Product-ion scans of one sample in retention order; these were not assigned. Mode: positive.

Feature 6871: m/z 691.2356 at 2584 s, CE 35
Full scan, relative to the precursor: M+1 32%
above 20% of base peak: 271.131; 421.222; 541.172; 559.233 | 5-20%: 272.184; 289.188; 385.269; 403.265; 422.227; 542.300; 560.211 | below 5%: 247.113; 253.106; 290.148; 313.092; 379.164; 439.150; 457.153; 673.236

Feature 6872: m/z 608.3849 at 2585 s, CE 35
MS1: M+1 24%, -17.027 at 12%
above 20% of base peak: 271.040; 591.628; 592.260 | below 5%: 310.110; 433.201; 548.316

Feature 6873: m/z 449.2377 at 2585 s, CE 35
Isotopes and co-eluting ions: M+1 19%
above 20% of base peak: 287.202; 431.153 | 5-20%: 179.115; 233.042; 239.106; 251.196; 257.087; 261.154; 269.143; 273.333; 297.330; 317.067; 361.286; 387.172; 405.176; 412.996; 421.143; 439.449 | below 5%: 171.107; 267.014; 299.182; 319.265; 323.190; 327.095; 356.777; 389.238; 419.273; 440.893

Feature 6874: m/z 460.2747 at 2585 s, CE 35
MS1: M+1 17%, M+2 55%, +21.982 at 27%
above 20% of base peak: 281.173 | 5-20%: 310.969; 312.119; 330.128 | below 5%: 181.008; 442.181

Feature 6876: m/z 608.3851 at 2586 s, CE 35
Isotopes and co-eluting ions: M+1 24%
above 20% of base peak: 271.009; 592.181 | below 5%: 433.128; 548.288

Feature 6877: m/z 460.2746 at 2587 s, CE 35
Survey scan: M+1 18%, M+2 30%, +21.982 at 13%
above 20% of base peak: 281.123 | 5-20%: 310.990; 312.149 | below 5%: 330.163; 442.115

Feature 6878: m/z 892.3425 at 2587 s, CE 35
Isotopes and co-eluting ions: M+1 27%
above 20% of base peak: 670.317; 677.434; 687.911; 712.465; 724.535; 729.927; 780.367; 836.460; 838.197; 848.646; 873.777; 874.378 | 5-20%: 286.204; 445.436; 479.106; 498.495; 536.129; 576.684; 590.507; 594.215; 689.081; 731.341; 760.725; 813.471; 857.349; 858.385; 875.383

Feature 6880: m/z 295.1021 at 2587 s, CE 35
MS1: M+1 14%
above 20% of base peak: 133.001; 258.899; 267.119; 277.074; 280.041 | 5-20%: 126.971; 144.942; 149.088; 163.026; 175.100; 177.099; 195.879; 202.906; 207.096; 215.097; 221.097; 223.173; 224.885; 235.051; 237.193; 240.888; 249.224; 265.831; 279.152 | below 5%: 150.918; 167.872; 183.107; 263.218

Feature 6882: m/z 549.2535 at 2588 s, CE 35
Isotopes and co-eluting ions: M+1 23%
above 20% of base peak: 303.048 | 5-20%: 259.088; 285.175; 369.088; 375.061; 515.052; 533.098 | below 5%: 211.250; 231.094; 344.944; 394.949; 412.897; 419.385; 429.260; 505.109; 519.148

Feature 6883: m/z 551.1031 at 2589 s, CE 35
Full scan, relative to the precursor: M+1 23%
above 20% of base peak: 303.132 | 5-20%: 231.007; 285.070; 344.925; 369.064; 375.119; 515.064; 519.249; 532.448; 533.267 | below 5%: 194.209; 211.062; 212.187; 259.227; 283.067; 323.216; 327.273; 350.924; 372.716; 374.275; 379.689; 389.162; 395.201; 429.077; 495.446; 505.176; 507.232; 523.381

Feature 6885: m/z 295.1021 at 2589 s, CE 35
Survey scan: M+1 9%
above 20% of base peak: 151.131; 249.220; 259.281; 267.124; 277.102 | 5-20%: 114.997; 137.006; 147.031; 162.966; 167.095; 175.070; 177.062; 193.156; 202.898; 221.084; 223.063; 229.060; 235.054; 237.101; 239.168; 240.988; 251.110; 253.124; 264.199 | below 5%: 145.091; 161.080; 225.052; 263.071

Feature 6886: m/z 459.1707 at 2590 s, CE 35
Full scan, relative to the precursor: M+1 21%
above 20% of base peak: 311.035; 329.040 | 5-20%: 180.997; 383.227; 441.253 | below 5%: 148.959; 415.078

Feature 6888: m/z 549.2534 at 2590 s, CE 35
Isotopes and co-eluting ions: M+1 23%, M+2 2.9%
above 20% of base peak: 303.034; 533.212 | 5-20%: 285.065; 344.959; 369.098; 375.236; 507.280; 515.097 | below 5%: 231.164; 259.051; 349.263; 350.943; 377.046; 395.142; 411.241; 470.248; 503.245; 505.408; 523.261

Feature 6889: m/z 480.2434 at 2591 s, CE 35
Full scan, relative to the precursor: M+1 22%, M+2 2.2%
above 20% of base peak: 463.276 | 5-20%: 319.219; 341.187; 393.074; 421.369; 427.117; 435.229; 437.095; 445.145 | below 5%: 144.884; 184.909; 193.102; 250.859; 255.286; 263.277; 297.328; 306.306; 315.207; 331.918; 349.366; 351.071; 396.251; 400.081; 401.264; 404.217; 409.370; 419.227; 471.839

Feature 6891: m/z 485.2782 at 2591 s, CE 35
above 20% of base peak: 335.074; 467.232 | 5-20%: 305.141; 333.167; 353.191; 391.274; 441.374; 468.279 | below 5%: 275.107; 289.136; 323.214; 336.043; 354.115; 439.016; 449.202

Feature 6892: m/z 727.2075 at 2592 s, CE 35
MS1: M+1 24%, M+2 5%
above 20% of base peak: 271.042; 272.090; 407.196; 433.029; 434.059; 566.006; 709.394; 710.330 | 5-20%: 414.940; 451.281; 480.150; 507.023; 547.440; 551.641; 559.406; 564.982; 580.071; 588.103; 621.357; 637.099; 637.883; 647.079; 657.814; 666.424; 674.259; 683.216; 684.269; 692.318

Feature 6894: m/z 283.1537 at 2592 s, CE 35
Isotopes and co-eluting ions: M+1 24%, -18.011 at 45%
above 20% of base peak: 149.033; 237.002; 247.155; 265.185 | 5-20%: 88.898; 109.030; 114.947; 121.014; 133.042; 134.997; 151.184; 163.058; 171.130; 173.129; 175.154; 177.176; 183.004; 187.136; 191.158; 193.199; 199.206; 201.023; 219.034; 229.129; 235.149; 241.083; 255.132; 268.087

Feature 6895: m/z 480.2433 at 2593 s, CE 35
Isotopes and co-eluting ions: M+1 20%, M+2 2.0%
above 20% of base peak: 463.284 | 5-20%: 319.109; 351.161; 421.299; 437.292; 445.230 | below 5%: 283.164; 297.201; 301.061; 305.381; 313.231; 331.232; 359.116; 381.223; 405.393; 419.293; 422.925; 433.403; 435.352; 439.898; 446.217; 451.155; 453.280; 459.485; 464.340; 472.279

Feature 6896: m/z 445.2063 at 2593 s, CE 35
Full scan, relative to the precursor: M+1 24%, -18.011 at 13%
above 20% of base peak: 197.094; 206.233; 283.116; 387.210; 427.081; 436.217 | 5-20%: 161.006; 168.957; 175.119; 179.079; 183.189; 213.039; 247.206; 253.197; 265.307; 281.204; 297.228; 298.339; 328.816; 335.281; 355.169; 379.231; 391.167; 401.347; 409.329; 413.327; 415.494; 427.830

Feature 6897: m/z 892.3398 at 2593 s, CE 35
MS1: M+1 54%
above 20% of base peak: 475.896; 529.473; 761.003; 848.509; 860.226; 874.220 | 5-20%: 316.329; 419.461; 446.361; 528.487; 533.451; 551.932; 563.140; 668.530; 711.626; 713.825; 730.112; 731.612; 745.125; 752.733; 770.267; 806.371; 810.759; 819.290

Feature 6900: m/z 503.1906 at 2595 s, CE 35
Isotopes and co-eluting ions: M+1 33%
above 20% of base peak: 311.087; 323.101; 341.165; 485.099 | 5-20%: 161.040; 175.002; 187.009; 291.082 | below 5%: 178.944; 217.046; 457.285; 459.218

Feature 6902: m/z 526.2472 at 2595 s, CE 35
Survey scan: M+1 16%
above 20% of base peak: 259.979; 425.361; 508.164; 509.340 | 5-20%: 214.881; 255.298; 301.189; 314.074; 346.231; 348.264; 363.201; 363.971; 390.299; 393.232; 400.154; 406.040; 421.228; 426.004; 436.047; 444.710; 452.346; 460.546; 462.150; 480.115; 482.321; 491.222; 496.098; 511.915

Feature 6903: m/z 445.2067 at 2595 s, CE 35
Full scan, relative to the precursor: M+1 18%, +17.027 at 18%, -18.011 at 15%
above 20% of base peak: 197.102; 265.236; 283.259; 427.200 | 5-20%: 147.003; 179.195; 183.065; 198.996; 205.112; 206.160; 248.751; 257.081; 269.255; 287.187; 298.262; 299.122; 307.274; 311.372; 313.071; 357.280; 372.958; 383.424; 385.106; 391.201; 401.334; 409.359; 431.080; 436.348

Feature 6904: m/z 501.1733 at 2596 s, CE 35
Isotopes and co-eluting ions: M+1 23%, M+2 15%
above 20% of base peak: 483.204 | 5-20%: 455.184; 457.215 | below 5%: 235.111; 236.162; 305.181

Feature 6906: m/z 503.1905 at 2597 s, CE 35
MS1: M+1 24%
above 20% of base peak: 311.122; 323.227 | 5-20%: 160.958; 175.042; 291.170; 341.177; 485.314 | below 5%: 179.004; 186.933; 217.126; 484.578

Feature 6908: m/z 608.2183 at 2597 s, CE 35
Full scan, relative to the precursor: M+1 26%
above 20% of base peak: 393.124; 591.201 | 5-20%: 205.015; 247.143; 289.173; 411.078; 428.830 | below 5%: 180.969; 231.035; 248.857; 271.188; 308.955; 353.099; 375.253; 392.435; 428.178; 446.124; 503.327; 547.239; 573.300

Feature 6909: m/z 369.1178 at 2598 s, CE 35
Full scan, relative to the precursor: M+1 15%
above 20% of base peak: 193.124; 215.039; 235.010; 333.257; 351.042 | 5-20%: 136.964; 141.010; 155.020; 197.033; 233.241; 277.161; 323.185; 340.723 | below 5%: 152.932; 169.057; 175.141; 187.061; 305.115; 315.182; 325.121; 326.066; 327.387; 360.212

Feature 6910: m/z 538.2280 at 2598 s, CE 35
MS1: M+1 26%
above 20% of base peak: 311.208; 323.144; 340.987; 502.280; 502.999 | 5-20%: 358.954 | below 5%: 193.179; 329.038; 358.222; 519.991; 521.077

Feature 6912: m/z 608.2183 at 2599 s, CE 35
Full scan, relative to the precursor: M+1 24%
above 20% of base peak: 205.048; 247.113; 289.176; 393.096; 428.822; 591.207 | 5-20%: 181.158; 230.916; 271.074; 375.116; 392.403; 410.907; 428.100; 446.059; 589.407; 590.530 | below 5%: 189.014; 192.989; 221.034; 223.096; 249.001; 265.122; 307.150; 309.078; 353.178; 485.239; 547.111; 573.100

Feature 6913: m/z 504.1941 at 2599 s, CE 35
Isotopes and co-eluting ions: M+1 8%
above 20% of base peak: 312.170; 323.355; 324.225; 342.226 | 5-20%: 161.011; 162.085; 175.103; 292.177; 311.101; 341.376; 423.068; 486.159 | below 5%: 176.097; 179.054; 186.918; 188.007; 216.965; 218.069; 280.019; 291.163

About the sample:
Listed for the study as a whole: Petroselinum crispum, blank sample
Acquired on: LTQ-FT (Thermo Fisher Scientific)
Sample: cultivar: Paramount; tissue: shoot; treatment: greenhouse grown, 15N labeled; organism: Petroselinum crispum
Data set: LC-MS analysis of parsley
Repository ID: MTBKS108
